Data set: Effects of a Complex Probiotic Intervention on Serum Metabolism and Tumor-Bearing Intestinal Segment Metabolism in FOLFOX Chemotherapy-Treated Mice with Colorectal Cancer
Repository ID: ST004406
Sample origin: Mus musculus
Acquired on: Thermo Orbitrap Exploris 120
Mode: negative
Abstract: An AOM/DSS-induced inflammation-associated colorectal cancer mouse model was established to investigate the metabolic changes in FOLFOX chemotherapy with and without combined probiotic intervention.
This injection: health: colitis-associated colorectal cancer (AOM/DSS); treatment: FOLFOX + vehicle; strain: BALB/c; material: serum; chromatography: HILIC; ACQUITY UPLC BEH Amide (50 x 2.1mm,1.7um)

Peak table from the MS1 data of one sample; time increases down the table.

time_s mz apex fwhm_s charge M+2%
109 520.245 2.4e5 12 - -
109 542.323 2.3e5 3 - -
109 304.121 2.2e5 3 - -
109 607.380 2.2e5 6 - -
109 638.402 2.1e5 3 - -
109 240.035 1.6e5 6 - -
110 508.339 2.0e6 5 - -
110 1081.689 1.4e6 4 1 40
110 681.443 1.4e6 3 - -
110 664.379 8.9e5 4 - -
110 616.291 8.8e5 4 - -
110 259.012 8.4e5 5 - -
110 514.305 7.7e5 4 1 36
110 244.082 7.1e5 16 - -
110 1105.739 6.6e5 3 1 -
110 131.071 6.4e5 3 - -
110 632.264 5.8e5 3 - -
110 618.289 5.6e5 3 - -
110 640.334 5.0e5 4 - -
110 325.079 4.9e5 3 - -
110 664.452 4.6e5 4 - -
110 860.648 4.3e5 5 - -
110 634.261 4.2e5 3 - -
110 680.353 4.2e5 3 - -
110 701.411 4.0e5 4 - -
110 628.410 3.3e5 3 - -
110 643.309 3.1e5 3 - -
110 92.928 2.5e5 4 - -
110 684.348 2.1e5 4 - -
110 638.322 2.0e5 4 - -
110 1077.654 2.2e6 3 1 -
110 538.350 1.6e6 4 1 -
110 1079.667 1.4e6 3 1 -
110 1101.713 1.0e6 3 1 -
110 433.235 1.0e6 4 1 -
110 506.324 7.8e5 5 - -
110 614.394 7.2e5 5 1 -
110 182.012 7.2e5 4 - -
110 257.012 6.6e5 3 - -
110 253.216 5.3e5 85 - -
110 1104.673 4.0e5 7 - -
110 600.328 3.9e5 3 - -
110 662.361 3.9e5 6 1 -
110 652.454 3.6e5 4 - -
110 608.355 3.5e5 3 - -
110 656.307 3.0e5 3 - -
110 639.277 2.7e5 3 - -
110 865.647 2.4e5 6 - -
110 641.413 2.1e5 4 - -
110 740.361 2.0e5 3 - -
110 863.637 1.9e5 4 - -
111 1053.656 1.5e6 12 1 43
111 273.170 1.3e6 4 - -
111 544.315 1.1e6 5 1 43
111 216.123 8.8e5 4 - -
111 1075.637 8.7e5 4 - -
111 569.364 8.1e5 5 1 -
111 622.371 7.5e5 4 1 -
111 612.259 7.2e5 4 - -
111 212.092 4.8e5 3 - -
111 1099.697 4.6e5 5 - -
111 628.232 4.5e5 3 - -
111 610.371 3.5e5 8 - -
111 889.697 2.9e5 7 - -
111 517.255 2.9e5 13 - -
111 615.278 2.7e5 3 - -
111 297.242 2.5e5 12 - -
111 541.328 2.4e5 5 - -
111 655.251 2.3e5 3 - -
111 289.103 1.5e5 4 - -
112 504.308 1.9e6 4 1 -
112 638.438 1.4e6 4 1 -
112 151.006 1.2e6 3 - -
112 660.347 1.1e6 4 1 -
112 226.082 1.0e6 4 - -
112 612.302 9.5e5 3 - -
112 1076.641 9.5e5 4 - -
112 146.965 8.1e5 6 - -
112 201.025 6.6e5 10 - -
112 588.258 6.5e5 3 - -
112 262.059 6.0e5 3 - -
112 123.902 5.5e5 22 - -
112 628.279 5.0e5 3 - -
112 676.321 4.9e5 4 - -
112 636.302 4.9e5 4 - -
112 983.644 4.4e5 3 - -
112 636.419 4.1e5 3 - -
112 113.024 3.9e5 13 - -
112 652.277 3.4e5 3 - -
112 566.345 2.6e5 3 - -
112 494.323 2.3e5 7 - -
112 570.338 1.8e5 3 - -
112 818.588 1.5e5 3 - -
112 636.347 1.7e6 4 1 -
112 726.408 1.2e6 3 - -
112 598.370 1.0e6 4 1 -
112 409.234 9.5e5 4 - -
112 1019.607 9.1e5 3 1 -
112 138.055 8.7e5 3 - -
112 652.321 8.6e5 3 1 -
112 959.644 6.2e5 4 - -
112 659.510 5.2e5 5 1 -
112 604.233 5.2e5 3 - -
112 576.330 4.1e5 4 - -
112 217.061 4.0e5 9 - -
112 286.103 3.9e5 3 - -
112 588.360 3.1e5 5 - -
112 1043.605 3.0e5 3 - -
112 712.332 3.0e5 3 - -
112 192.958 2.9e5 10 - -
112 613.383 2.9e5 5 - -
112 528.284 2.7e5 3 - -
112 624.423 2.6e5 3 - -
112 614.303 2.5e5 3 - -
112 172.957 2.2e5 6 - -
112 641.089 2.2e5 5 - -
112 264.056 2.1e5 3 - -
112 817.577 1.6e5 4 - -
113 1049.679 1.8e6 3 1 -
113 156.066 1.6e6 3 - -
113 214.107 1.1e6 4 - -
113 282.251 9.4e5 24 - -
113 1145.675 8.4e5 3 1 -
113 303.144 7.1e5 3 - -
113 155.001 6.6e5 11 - -
113 168.029 6.4e5 3 - -
113 450.298 5.7e5 3 - -
113 995.606 5.4e5 3 - -
113 537.329 3.9e5 3 - -
113 887.681 3.7e5 6 - -
113 112.015 1.9e5 11 - -
113 844.603 1.7e5 4 - -
113 116.071 1.5e5 4 - -
114 895.567 1.8e6 3 - -
114 572.347 1.5e6 3 1 -
114 552.306 1.3e6 3 1 -
114 708.347 9.0e5 3 - -
114 552.329 8.4e5 3 - -
114 1073.628 8.1e5 5 - -
114 460.282 7.2e5 3 - -
114 630.373 6.1e5 3 - -
114 1125.649 5.2e5 2 - -
114 482.313 4.9e5 3 - -
114 80.965 3.5e5 3 - -
114 611.369 3.2e5 5 - -
114 1047.638 2.7e5 5 - -
114 197.092 1.9e5 11 - -
114 469.099 1.6e5 4 - -
114 221.066 1.4e5 5 - -
114 869.550 2.1e6 3 1 -
114 664.378 1.4e6 4 - -
114 528.307 1.4e6 4 - -
114 777.572 1.1e6 3 - -
114 604.321 1.1e6 5 - -
114 724.322 4.0e5 3 - -
114 1023.636 3.7e5 3 - -
114 607.333 3.4e5 7 - -
114 146.027 2.5e5 3 - -
115 176.038 1.8e6 3 - -
115 606.375 1.7e6 5 1 -
115 897.542 1.6e6 3 - -
115 1101.653 1.1e6 3 - -
115 680.351 7.5e5 4 - -
115 437.265 6.0e5 4 - -
115 779.588 5.8e5 2 - -
116 101.061 2.0e6 3 - -
116 293.175 1.1e6 19 - -
116 98.729 1.8e6 3 - -
116 967.549 1.8e6 3 - -
116 221.640 1.4e6 3 - -
116 895.530 1.2e6 3 - -
116 565.360 8.6e5 4 - -
116 983.525 4.9e5 3 - -
116 219.175 4.2e5 11 - -
117 506.323 1.8e6 4 - -
117 1123.688 8.0e5 5 - -
117 806.493 5.4e5 6 - -
117 499.245 3.8e5 6 - -
118 855.499 1.6e6 2 - -
118 782.495 1.4e6 3 - -
118 205.028 1.1e6 20 - -
118 600.327 8.5e5 3 - -
118 544.315 7.6e5 3 - -
118 249.087 2.0e6 3 - -
118 1063.690 1.3e6 2 - -
118 566.346 1.0e6 3 - -
118 494.323 7.3e5 4 - -
118 136.891 6.7e5 2 - -
118 564.330 6.6e5 3 - -
118 103.035 6.5e5 18 - -
118 676.322 4.1e5 3 - -
118 113.024 3.2e5 5 - -
118 217.061 2.6e5 4 - -
119 95.615 1.2e6 3 - -
119 576.330 1.2e6 5 1 -
119 119.298 6.6e5 3 - -
119 254.033 5.8e5 3 - -
119 248.092 4.1e5 5 - -
119 262.092 3.6e5 5 - -
119 233.153 2.0e5 4 - -
120 537.328 2.0e6 3 1 -
120 831.499 1.4e6 3 1 -
120 116.631 1.3e6 3 - -
120 116.742 7.7e5 3 - -
120 138.587 7.5e5 4 - -
120 435.250 4.7e5 3 - -
120 989.653 4.3e5 3 - -
120 760.511 4.1e5 2 - -
120 1071.657 4.0e5 3 - -
120 133.050 3.9e5 3 - -
120 652.321 1.4e6 3 1 -
120 409.234 1.1e6 4 - -
120 568.394 1.1e6 3 - -
120 1047.657 9.3e5 3 - -
120 158.081 6.9e5 3 - -
120 904.563 5.8e5 3 - -
120 87.045 4.7e5 4 - -
120 712.335 4.2e5 4 - -
120 245.092 4.2e5 5 - -
120 235.973 2.1e5 9 - -
121 973.620 1.9e6 3 1 -
121 117.055 1.8e6 3 - -
121 1052.645 1.6e6 4 - -
121 494.359 1.2e6 2 - -
121 98.024 1.2e6 20 - -
121 395.099 1.0e6 4 - -
121 901.541 9.4e5 5 1 -
121 156.990 7.6e5 14 - -
121 808.505 7.4e5 4 - -
121 109.040 6.2e5 11 - -
121 528.285 5.4e5 4 - -
121 612.302 5.3e5 4 - -
121 106.041 4.9e5 14 - -
121 498.261 4.3e5 2 - -
121 88.040 1.6e5 10 - -
122 466.293 1.6e6 3 - -
122 810.525 1.5e6 7 1 17
122 809.514 8.9e5 3 - -
122 151.061 8.8e5 3 - -
122 377.196 4.4e5 2 - -
122 615.276 4.0e5 3 - -
122 461.247 3.6e5 5 - -
122 462.255 3.0e5 3 - -
122 788.541 2.8e5 4 - -
122 394.103 2.5e5 3 - -
122 132.867 2.4e5 3 - -
122 604.232 2.2e5 3 - -
122 226.995 2.2e5 7 - -
122 526.313 1.6e6 3 - -
122 249.078 1.2e6 3 - -
122 947.606 1.0e6 3 - -
122 516.321 8.8e5 3 - -
122 171.027 8.3e5 3 - -
122 929.558 7.9e5 3 - -
122 570.340 7.9e5 3 - -
122 543.339 7.4e5 3 - -
122 582.341 5.5e5 4 1 -
122 329.169 4.9e5 3 - -
122 92.033 4.8e5 2 - -
122 247.013 4.7e5 3 - -
122 617.272 4.2e5 5 - -
122 275.057 4.1e5 3 - -
122 529.288 3.1e5 3 - -
122 786.526 2.7e5 5 - -
122 438.126 2.2e5 3 - -
122 233.987 2.0e5 3 - -
122 187.001 1.9e5 9 - -
122 783.497 1.4e5 3 - -
123 466.328 2.2e6 3 1 -
123 537.254 9.5e5 3 - -
123 474.261 6.7e5 3 - -
123 217.052 6.5e5 3 - -
123 510.235 6.4e5 3 - -
123 905.561 6.3e5 2 - -
123 223.038 6.1e5 4 - -
123 71.013 6.1e5 3 - -
123 564.290 5.8e5 3 - -
123 553.229 5.5e5 3 - -
123 632.354 3.9e5 5 - -
123 526.209 3.9e5 3 - -
123 267.071 3.6e5 5 - -
123 146.982 3.6e5 7 - -
123 222.043 3.6e5 4 - -
123 189.975 1.4e5 7 - -
123 239.076 1.3e5 5 - -
124 612.386 2.0e6 5 1 13
124 610.370 7.5e5 5 1 -
124 927.534 6.8e5 3 - -
124 291.056 6.3e5 5 - -
124 464.313 3.3e5 4 - -
124 162.956 2.5e5 5 - -
124 656.354 1.8e5 4 - -
124 505.206 1.8e5 5 - -
124 269.211 1.4e5 7 - -
124 115.020 1.2e6 3 - -
124 925.516 6.6e5 3 1 -
124 923.501 6.5e5 4 1 -
124 305.142 4.4e5 4 - -
124 791.589 3.3e5 5 1 -
124 288.985 3.1e5 6 - -
124 313.118 2.8e5 5 - -
124 189.054 2.2e5 4 - -
124 269.978 1.9e5 4 - -
124 252.979 1.8e5 6 - -
124 172.018 1.7e5 3 - -
124 121.943 1.5e5 5 - -
125 89.029 1.7e6 5 - -
125 307.033 1.7e6 5 1 -
125 89.003 1.5e6 4 - -
125 197.807 1.3e6 3 - -
125 672.349 1.2e6 3 1 -
125 195.810 1.1e6 3 - -
125 179.055 9.7e5 4 - -
125 89.014 9.0e5 3 - -
125 71.013 8.6e5 3 - -
125 199.804 5.8e5 4 - -
125 279.039 4.9e5 4 - -
125 379.212 4.5e5 3 - -
125 270.974 4.5e5 7 - -
125 397.071 4.0e5 3 - -
125 322.045 2.6e5 3 - -
125 448.179 2.3e5 3 - -
125 396.075 2.3e5 3 - -
125 645.313 1.6e5 5 - -
125 925.747 1.6e5 5 - -
125 257.818 1.4e5 3 - -
125 901.698 1.4e5 4 - -
125 234.975 1.1e5 6 - -
126 438.297 1.2e6 3 - -
126 190.051 7.6e5 5 - -
126 642.339 4.6e5 3 - -
126 565.244 4.2e5 3 - -
126 114.024 3.1e5 7 - -
126 542.344 2.8e5 4 - -
126 846.583 2.6e5 4 1 -
126 297.206 1.8e5 7 - -
126 450.141 1.6e5 7 - -
126 277.023 6.2e5 8 - -
126 440.191 5.5e5 5 - -
126 475.213 4.1e5 3 - -
126 330.202 4.1e5 3 - -
126 174.001 3.6e5 7 - -
126 119.947 2.7e5 17 - -
126 295.190 1.8e5 4 - -
126 295.227 1.6e5 8 - -
126 419.047 1.6e5 4 - -
126 279.997 1.4e5 6 - -
127 187.047 1.8e6 6 - -
127 618.339 1.4e6 3 1 15
127 648.350 1.2e6 4 1 -
127 877.542 2.8e5 2 - -
127 594.296 2.2e5 3 - -
127 122.024 1.2e5 3 - -
127 298.988 1.1e5 3 - -
127 279.222 7.0e4 5 - -
128 295.129 6.9e5 3 - -
128 540.271 6.7e5 3 - -
128 273.170 3.2e5 7 - -
128 285.206 2.3e5 7 - -
128 384.074 1.7e5 3 - -
128 179.988 9.4e4 9 - -
128 256.093 8.4e4 3 - -
128 146.024 6.6e4 17 - -
128 299.072 6.1e4 6 - -
128 142.050 1.4e6 3 - -
128 346.077 6.6e5 3 - -
128 368.058 5.6e5 3 - -
128 384.032 2.8e5 2 - -
128 395.095 2.2e5 3 - -
128 530.278 1.4e5 3 - -
128 871.688 1.1e5 7 - -
128 129.055 1.1e5 12 - -
128 227.128 1.1e5 3 - -
128 417.321 1.0e5 68 - -
128 173.081 1.0e5 3 - -
128 99.008 8.8e4 16 - -
128 274.061 6.6e4 3 - -
128 83.025 5.7e4 7 - -
129 598.371 2.0e6 3 1 7
129 249.078 1.2e6 3 1 -
129 628.381 6.9e5 3 1 -
129 248.081 2.6e5 4 - -
129 601.346 2.2e5 3 - -
129 844.605 1.7e5 8 - -
129 818.586 1.4e5 9 - -
129 247.062 1.3e5 10 - -
129 817.576 1.2e5 8 - -
129 864.571 1.2e5 8 - -
129 762.582 1.1e5 7 - -
129 581.364 9.0e4 6 - -
129 87.045 7.7e4 4 - -
129 220.178 4.8e4 36 - -
130 141.016 1.3e6 8 - -
130 516.271 8.1e5 3 1 -
130 222.076 7.5e5 3 1 -
130 151.061 6.4e5 4 - -
130 594.339 4.5e5 3 1 -
130 111.019 4.2e5 2 - -
130 131.071 2.8e5 4 - -
130 619.456 1.8e5 6 1 -
